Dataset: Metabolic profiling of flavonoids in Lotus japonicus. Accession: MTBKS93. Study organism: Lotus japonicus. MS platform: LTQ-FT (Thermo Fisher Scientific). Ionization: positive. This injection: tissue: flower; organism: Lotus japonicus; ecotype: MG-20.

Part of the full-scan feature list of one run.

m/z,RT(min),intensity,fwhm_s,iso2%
279.1551,18.48,2.0e4,23,-
271.1879,18.48,1.9e4,34,-
489.6662,18.48,1.7e4,15,-
588.2167,18.48,1.2e4,17,-
409.6465,18.48,1.1e4,10,-
1124.7456,18.48,5.6e3,37,-
367.2300,18.48,5.3e3,189,-
278.1425,18.52,3.3e4,21,-
212.5961,18.52,2.1e4,20,-
374.5576,18.52,1.5e4,200,-
1124.6119,18.52,1.3e4,59,-
812.4194,18.52,9.1e3,74,-
304.6410,18.56,2.8e4,71,-
613.3219,18.56,1.5e4,17,-
603.1717,18.56,1.1e4,41,-
269.0973,18.62,2.0e4,27,-
609.2576,18.62,6.7e3,49,-
508.1906,18.68,1.8e4,34,-
1127.6924,18.68,1.5e4,30,-
270.5997,18.68,1.3e4,26,-
667.7300,18.68,1.2e4,30,-
441.2084,18.68,1.1e4,22,-
333.8728,18.68,8.4e3,25,-
283.0981,18.74,4.1e4,27,-
541.1910,18.74,3.7e4,30,-
446.1636,18.74,2.6e4,22,-
572.1302,18.74,1.6e4,34,-
462.1376,18.74,1.5e4,14,-
405.2112,18.74,1.2e4,43,-
374.8966,18.74,1.1e4,63,-
414.2854,18.74,7.1e3,25,-
280.9222,18.74,6.6e3,45,-
539.6990,18.80,2.3e4,29,-
1109.6630,18.80,1.4e4,52,-
277.1350,18.80,1.3e4,35,-
269.0936,18.80,1.2e4,30,-
266.2327,18.86,3.3e4,32,-
207.1591,18.86,7.6e3,29,-
408.1503,18.92,2.3e4,36,-
612.8195,18.92,2.0e4,165,-
402.1373,18.98,2.1e4,14,-
294.2640,18.98,1.2e4,65,-
1140.6130,18.98,1.1e4,37,-
374.9000,18.98,1.0e4,60,-
405.7096,18.98,9.2e3,40,-
1146.7567,18.98,8.9e3,14,-
1123.7436,18.98,8.4e3,48,-
250.2095,18.98,7.7e3,29,-
235.1805,19.04,1.7e4,50,-
550.8421,19.04,1.2e4,234,-
559.3629,19.04,9.6e3,52,-
562.3336,19.16,2.5e4,73,-
570.7105,19.16,2.2e4,14,-
890.3700,19.16,1.3e4,29,-
280.9202,19.16,1.1e4,47,-
269.3472,19.27,2.9e4,43,-
538.1753,19.27,1.7e4,36,-
376.0331,19.27,1.4e4,91,-
563.1832,19.33,2.9e4,47,-
270.6016,19.33,2.8e4,29,-
259.6076,19.33,1.2e4,32,-
400.6503,19.39,3.0e4,39,-
283.0957,19.39,2.3e4,36,-
269.3485,19.39,2.1e4,50,-
408.6336,19.39,1.5e4,78,-
405.4548,19.39,1.1e4,56,-
530.1922,19.39,8.7e3,32,-
270.6004,19.45,3.7e4,36,-
444.1475,19.45,3.5e4,29,-
305.1709,19.45,3.5e4,18,-
259.6097,19.45,3.5e4,25,-
539.6968,19.45,3.0e4,36,-
531.1974,19.45,2.8e4,43,-
543.1769,19.45,2.5e4,47,-
211.0838,19.45,2.4e4,22,-
269.3449,19.45,2.2e4,43,-
261.1141,19.45,2.1e4,22,-
540.1883,19.45,1.9e4,32,-
405.2082,19.45,1.5e4,284,-
739.1986,19.51,3.1e4,32,-
489.6659,19.51,3.0e4,18,-
392.1667,19.51,2.0e4,36,-
260.1183,19.51,1.2e4,18,-
277.1444,19.51,9.1e3,57,-
557.1749,19.57,3.8e4,32,-
300.0667,19.57,3.0e4,22,-
277.1337,19.57,2.8e4,29,-
405.4591,19.57,1.6e4,156,-
546.1682,19.63,1.5e4,43,-
545.6747,19.69,3.0e4,47,-
266.2321,19.69,2.3e4,22,-
550.8417,19.69,1.3e4,93,-
271.1878,19.81,2.3e4,18,-
294.2639,19.81,1.4e4,29,-
374.5653,19.81,1.3e4,123,-
374.8915,19.81,1.2e4,194,-
1125.6120,19.81,7.0e3,57,-
1118.6815,19.87,1.3e4,127,-
287.1618,19.93,8.0e3,22,-
203.0927,19.93,4.0e3,61,-
446.1635,19.99,2.6e4,18,-
377.0416,19.99,1.6e4,40,-
378.0304,19.99,1.5e4,32,-
441.2083,20.05,3.1e4,18,-
462.1378,20.05,1.6e4,14,-
540.6126,20.05,1.4e4,47,-
380.0276,20.05,7.5e3,36,-
551.3366,20.11,4.2e3,32,-
1119.6839,20.17,9.7e3,152,-
203.0950,20.17,4.8e3,36,-
294.2638,20.23,2.1e4,32,-
416.1527,20.23,1.5e4,14,-
559.3678,20.23,7.3e3,29,-
280.9194,20.23,7.2e3,43,-
551.8449,20.23,3.7e3,32,-
304.6409,20.29,2.1e4,43,-
411.1975,20.29,1.2e4,18,-
821.9083,20.29,7.2e3,51,-
563.3455,20.29,6.6e3,65,-
203.0947,20.29,4.8e3,69,-
375.2244,20.29,3.7e3,25,-
261.1162,20.35,1.3e4,29,-
280.9161,20.35,5.9e3,66,-
267.2358,20.41,5.7e3,65,-
1087.6811,20.41,4.8e3,18,-
722.2087,20.47,1.4e4,32,-
374.8992,20.47,9.4e3,40,-
818.4129,20.47,8.4e3,92,-
551.3438,20.47,7.0e3,83,-
405.7093,20.47,4.9e3,112,-
235.1804,20.53,2.1e4,54,-
570.3357,20.53,6.2e3,36,-
271.1880,20.65,3.6e4,65,-
818.9154,20.65,7.6e3,33,-
561.8584,20.65,6.6e3,148,-
1102.6287,20.65,2.9e3,22,-
294.2639,20.71,2.5e4,58,-
1146.7553,20.71,2.2e4,132,25
570.3264,20.71,1.8e4,152,-
746.2358,20.71,1.7e4,22,-
551.8547,20.71,1.0e4,57,-
250.2092,20.71,7.9e3,18,-
751.1913,20.71,7.5e3,22,-
1143.6589,20.71,7.2e3,59,-
377.0357,20.71,4.7e3,18,-
446.1638,20.77,3.7e4,15,-
441.2082,20.77,1.8e4,15,-
559.3625,20.77,1.0e4,125,-
391.2847,20.77,9.0e3,61,-
814.9892,20.77,8.7e3,29,-
379.8822,20.77,5.7e3,109,-
551.3357,20.77,3.6e3,37,-
380.0324,20.83,3.4e4,224,-
455.1876,20.83,1.8e4,18,-
1141.6143,20.83,7.0e3,91,-
266.2326,20.90,3.6e4,91,-
377.0417,20.90,1.8e4,112,-
405.4618,20.90,8.0e3,48,-
224.1856,20.90,7.5e3,22,-
282.0948,20.96,2.6e4,22,-
379.0387,20.96,1.6e4,273,-
378.0302,20.96,1.6e4,36,-
562.8365,20.96,1.3e4,133,-
569.8189,20.96,9.1e3,65,-
375.2263,20.96,5.4e3,120,-
203.0953,20.96,4.6e3,25,-
1139.6094,21.02,2.4e4,170,-
551.8549,21.02,1.2e4,30,-
1124.6100,21.02,9.8e3,91,-
280.9216,21.02,5.8e3,83,-
380.0272,21.02,5.6e3,60,-
271.1880,21.14,3.6e4,45,-
439.1925,21.14,3.5e4,18,-
444.1479,21.14,2.9e4,18,-
460.1218,21.14,1.3e4,14,-
821.4076,21.20,8.1e3,63,-
1139.5762,21.26,4.0e3,26,-
271.1795,21.26,3.1e3,34,-
379.8871,21.33,5.2e3,89,-
294.2598,21.33,3.2e3,23,-
266.2325,21.39,3.2e4,19,-
635.1590,21.39,1.2e4,80,-
1087.6835,21.39,6.4e3,50,-
379.8900,21.39,5.0e3,37,-
433.1063,21.39,4.8e3,15,-
378.0306,21.45,1.7e4,19,-
569.8185,21.45,9.6e3,61,-
812.4228,21.45,6.2e3,69,-
630.2037,21.51,1.2e4,79,-
551.8448,21.51,7.1e3,42,-
570.8373,21.51,4.4e3,57,-
229.1410,21.58,5.0e3,23,-
559.8638,21.64,7.2e3,72,-
1148.7612,21.64,6.3e3,27,-
559.8562,21.64,3.1e3,15,-
266.2326,21.71,3.6e4,19,-
727.2204,21.71,6.0e3,31,-
235.1805,21.77,2.2e4,27,-
282.0949,21.77,1.3e4,31,-
570.8291,21.77,1.2e4,141,-
